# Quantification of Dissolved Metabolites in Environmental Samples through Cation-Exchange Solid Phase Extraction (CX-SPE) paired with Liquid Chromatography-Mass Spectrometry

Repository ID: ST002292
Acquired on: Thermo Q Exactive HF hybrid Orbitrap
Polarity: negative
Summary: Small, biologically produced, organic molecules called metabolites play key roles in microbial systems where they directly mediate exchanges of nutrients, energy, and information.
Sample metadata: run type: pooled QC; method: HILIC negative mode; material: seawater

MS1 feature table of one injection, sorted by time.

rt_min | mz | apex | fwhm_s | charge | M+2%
11.21 | 132.039 | 5.4e4 | 6 | - | -
11.21 | 223.074 | 4.6e4 | 20 | - | -
11.21 | 227.438 | 4.4e4 | 91 | - | -
11.21 | 92.927 | 4.4e4 | 61 | - | -
11.21 | 190.062 | 3.9e4 | 12 | - | -
11.21 | 257.116 | 3.8e4 | 19 | - | -
11.21 | 193.035 | 3.8e4 | 29 | - | -
11.22 | 173.045 | 2.6e5 | 24 | - | -
11.22 | 231.088 | 4.4e4 | 21 | - | -
11.22 | 125.071 | 3.9e4 | 50 | - | -
11.24 | 69.008 | 8.0e4 | 20 | - | -
11.24 | 207.992 | 7.6e4 | 10 | - | -
11.24 | 211.074 | 7.3e4 | 9 | - | -
11.24 | 122.072 | 4.5e4 | 34 | - | -
11.24 | 172.051 | 4.0e4 | 31 | - | -
11.24 | 178.073 | 4.0e4 | 20 | - | -
11.24 | 227.105 | 3.9e4 | 30 | - | -
11.25 | 130.061 | 5.1e4 | 5 | - | -
11.25 | 261.056 | 4.6e4 | 15 | - | -
11.25 | 211.277 | 4.5e4 | 56 | - | -
11.27 | 61.001 | 2.9e5 | 6 | - | -
11.27 | 145.061 | 2.5e5 | 19 | - | -
11.27 | 229.018 | 1.4e5 | 10 | - | -
11.27 | 131.046 | 1.3e5 | 10 | - | -
11.27 | 114.004 | 1.1e5 | 9 | - | -
11.27 | 118.050 | 1.1e5 | 20 | - | -
11.27 | 171.006 | 7.8e4 | 11 | - | -
11.27 | 318.097 | 5.5e4 | 11 | - | -
11.29 | 138.019 | 1.7e5 | 187 | - | -
11.29 | 94.996 | 5.4e4 | 80 | - | -
11.30 | 157.061 | 8.0e4 | 11 | - | -
11.32 | 114.935 | 1.1e5 | 6 | - | -
11.32 | 121.059 | 4.2e4 | 46 | - | -
11.32 | 197.083 | 3.9e4 | 18 | - | -
11.33 | 61.004 | 5.6e4 | 23 | - | -
11.33 | 125.017 | 4.2e4 | 13 | - | -
11.35 | 156.944 | 1.5e5 | 181 | - | -
11.35 | 204.089 | 8.3e4 | 18 | - | -
11.35 | 272.884 | 4.8e4 | 17 | - | -
11.35 | 113.060 | 4.4e4 | 51 | - | -
11.37 | 155.946 | 2.2e5 | 121 | - | -
11.37 | 292.892 | 1.1e5 | 100 | - | -
11.37 | 182.047 | 5.3e4 | 33 | - | -
11.37 | 61.036 | 5.1e4 | 58 | - | -
11.39 | 114.935 | 1.3e5 | 7 | - | -
11.39 | 61.017 | 9.5e4 | 20 | - | -
11.39 | 124.001 | 4.6e4 | 157 | - | -
11.39 | 167.053 | 4.5e4 | 11 | - | -
11.39 | 268.902 | 4.3e4 | 88 | - | -
11.39 | 425.570 | 4.1e4 | 13 | - | -
11.39 | 183.008 | 3.9e4 | 7 | - | -
11.39 | 297.154 | 3.7e4 | 40 | - | -
11.40 | 174.954 | 3.5e5 | 186 | - | -
11.40 | 77.969 | 2.4e5 | 437 | - | -
11.40 | 78.966 | 2.2e5 | 442 | - | -
11.40 | 219.089 | 4.8e4 | 28 | - | -
11.42 | 215.997 | 6.9e4 | 15 | - | -
11.42 | 212.877 | 4.1e4 | 116 | - | -
11.43 | 156.056 | 7.2e4 | 14 | - | -
11.45 | 61.996 | 2.2e5 | 5 | - | -
11.45 | 160.051 | 1.4e5 | 23 | - | -
11.45 | 162.078 | 7.2e4 | 10 | - | -
11.47 | 66.009 | 3.0e5 | 10 | - | -
11.47 | 90.009 | 2.8e5 | 24 | - | -
11.47 | 94.029 | 1.7e5 | 132 | - | -
11.47 | 213.090 | 7.2e4 | 6 | - | -
11.47 | 76.987 | 5.7e4 | 72 | - | -
11.47 | 115.014 | 4.7e4 | 68 | - | -
11.47 | 141.066 | 4.2e4 | 17 | - | -
11.48 | 94.997 | 5.6e4 | 78 | - | -
11.53 | 251.106 | 3.8e4 | 30 | - | -
11.55 | 61.997 | 2.3e5 | 6 | - | -
11.56 | 114.935 | 1.1e5 | 33 | - | -
11.58 | 257.013 | 6.4e4 | 10 | - | -
11.58 | 94.997 | 4.3e4 | 9 | - | -
11.61 | 61.001 | 2.4e5 | 9 | - | -
11.61 | 395.006 | 5.5e4 | 14 | - | -
11.63 | 146.045 | 1.5e5 | 15 | - | -
11.63 | 373.024 | 1.4e5 | 16 | - | -
11.63 | 139.032 | 5.1e4 | 22 | - | -
11.63 | 350.045 | 4.9e4 | 16 | - | -
11.65 | 346.057 | 8.1e4 | 15 | - | -
11.65 | 267.073 | 6.5e4 | 39 | - | -
11.66 | 135.030 | 5.4e4 | 11 | - | -
11.68 | 218.105 | 4.5e4 | 13 | - | -
11.68 | 172.071 | 4.4e4 | 12 | - | -
11.69 | 225.100 | 3.1e5 | 15 | - | -
11.69 | 104.034 | 2.7e5 | 9 | - | -
11.69 | 61.996 | 2.2e5 | 4 | - | -
11.69 | 167.053 | 4.3e4 | 31 | - | -
11.74 | 166.022 | 3.1e5 | 17 | - | -
11.74 | 212.016 | 4.1e4 | 10 | - | -
11.76 | 134.894 | 4.5e4 | 26 | - | -
11.79 | 61.017 | 9.8e4 | 30 | - | -
11.79 | 196.002 | 5.1e4 | 20 | - | -
11.81 | 226.074 | 4.1e4 | 26 | - | -
11.81 | 212.134 | 3.8e4 | 7 | - | -
11.84 | 377.087 | 4.5e4 | 18 | - | -
11.86 | 341.110 | 2.6e5 | 16 | - | -
11.86 | 94.962 | 5.3e4 | 47 | - | -
